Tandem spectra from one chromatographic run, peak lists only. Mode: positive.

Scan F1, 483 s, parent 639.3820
[639.3807,999], [636.4338,150], [133.0871,68], [637.4436,59], [637.4009,55], [121.0652,49], [443.2025,41], [636.8758,34], [636.3762,33], [407.2002,32]

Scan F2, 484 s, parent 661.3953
[661.3933,999], [177.1142,81], [659.3866,64], [291.2298,57], [247.2034,54], [166.0901,49], [102.0687,42]

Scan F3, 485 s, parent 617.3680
[617.3684,999], [133.0887,93], [451.2361,54]

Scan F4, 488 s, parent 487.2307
[487.2310,999], [419.1763,190], [485.2872,143], [142.9380,127], [437.1873,96], [383.1550,71], [367.2798,69], [401.1685,67], [365.1442,63], [407.2715,63], [420.1806,43], [363.2514,26], [368.2847,26], [384.1577,24], [319.2191,20], [438.1902,19]

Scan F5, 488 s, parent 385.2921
[297.2786,999], [324.3252,990], [325.3286,233], [298.2813,215], [283.2598,59], [385.2937,55], [310.3073,47], [326.3326,33]

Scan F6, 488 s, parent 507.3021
[507.3013,999], [287.1450,80], [247.2043,72], [133.0869,59], [261.1125,54]

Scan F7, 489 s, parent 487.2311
[487.2296,999], [485.2884,576], [419.1769,309], [437.1846,262], [365.1474,189], [401.1645,185], [383.1575,171], [142.9390,147], [367.2834,92], [420.1784,89], [384.1537,65], [407.2790,61], [366.1465,56], [438.1858,48]

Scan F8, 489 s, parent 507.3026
[429.3179,999], [507.3006,539], [430.3178,193], [451.2296,56], [504.7967,55], [177.1084,54], [227.1979,52], [302.1558,42]

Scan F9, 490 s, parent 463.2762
[385.2920,999], [463.2750,824], [386.2960,164], [419.1759,150], [365.1458,105], [460.7691,88], [383.1519,85], [437.1917,72], [461.2670,69], [401.1647,68], [121.0656,67], [243.1204,65], [460.2686,65], [227.1992,55]

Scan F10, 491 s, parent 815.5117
[815.5105,999], [813.5596,19], [487.2303,16]

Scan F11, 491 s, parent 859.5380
[859.5390,999], [531.2548,57], [353.3531,46], [398.3622,25], [532.2595,23], [855.5834,19], [309.2809,17], [177.1103,16], [133.0869,15]

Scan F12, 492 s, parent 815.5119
[815.5120,999], [133.0855,10], [812.5362,7]

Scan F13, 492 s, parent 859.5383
[859.5394,999], [531.2556,45], [353.3513,19], [463.2549,18], [133.0828,16]

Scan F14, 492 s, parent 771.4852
[771.4862,999], [767.9913,11], [685.3732,11], [768.4956,8]

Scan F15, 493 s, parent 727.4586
[727.4593,999], [287.1505,13]

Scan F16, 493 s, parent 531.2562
[531.2575,999], [529.3174,141], [411.3055,87], [451.3039,49]

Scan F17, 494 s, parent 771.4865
[771.4860,999], [767.9927,7]

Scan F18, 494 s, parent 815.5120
[815.5124,999], [815.6860,9]

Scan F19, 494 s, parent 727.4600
[727.4600,999], [641.3430,13], [133.0871,8]

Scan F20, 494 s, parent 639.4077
[639.4063,999]

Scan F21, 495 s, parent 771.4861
[771.4865,999], [771.9685,7]

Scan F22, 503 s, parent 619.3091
[619.3093,999], [499.3603,63], [500.3607,16], [291.2298,14], [539.3536,13], [133.0858,13], [142.9375,11], [309.1302,8]

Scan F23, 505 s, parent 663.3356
[663.3353,999], [543.3848,35], [544.3893,13], [133.0863,10], [561.4011,9], [562.4066,9], [177.1107,7]

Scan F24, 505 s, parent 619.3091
[619.3091,999], [499.3596,94], [133.0859,73], [177.1093,47], [616.4528,36], [247.2049,35]

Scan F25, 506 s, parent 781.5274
[781.5276,999], [430.3821,15], [133.0819,8], [184.0742,8]

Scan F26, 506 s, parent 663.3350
[663.3354,999], [543.3846,62], [133.0862,39], [177.1102,38], [544.3880,25]

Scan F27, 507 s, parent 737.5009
[737.5006,999]

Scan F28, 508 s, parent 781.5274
[781.5263,999], [133.0834,24], [184.0744,18]

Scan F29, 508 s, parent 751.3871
[751.3867,999], [631.4385,24], [651.4517,23], [632.4445,16]

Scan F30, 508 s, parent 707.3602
[707.3611,999], [587.4118,36], [607.4307,34]

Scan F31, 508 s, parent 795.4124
[795.4149,999], [695.4747,34], [694.4766,29], [133.0845,19]

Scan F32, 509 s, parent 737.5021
[737.5005,999]

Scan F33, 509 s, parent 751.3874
[751.3879,999], [751.5118,156]

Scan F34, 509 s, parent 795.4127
[795.4144,999], [695.4803,40]

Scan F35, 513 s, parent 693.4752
[693.4739,999], [261.2170,49]

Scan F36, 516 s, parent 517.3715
[517.3719,999]

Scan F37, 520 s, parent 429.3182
[429.3176,999], [311.2928,130], [312.2965,30], [324.3249,26]

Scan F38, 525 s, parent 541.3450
[541.3420,999], [283.2654,244], [105.0727,229]

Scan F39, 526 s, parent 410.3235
[410.3238,999], [311.2925,247]

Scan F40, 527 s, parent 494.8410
[282.2790,999], [283.2834,585], [177.1132,264]

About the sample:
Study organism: Homo sapiens
Instrument: maXis
Sample: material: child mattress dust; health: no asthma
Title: Mattress Dust
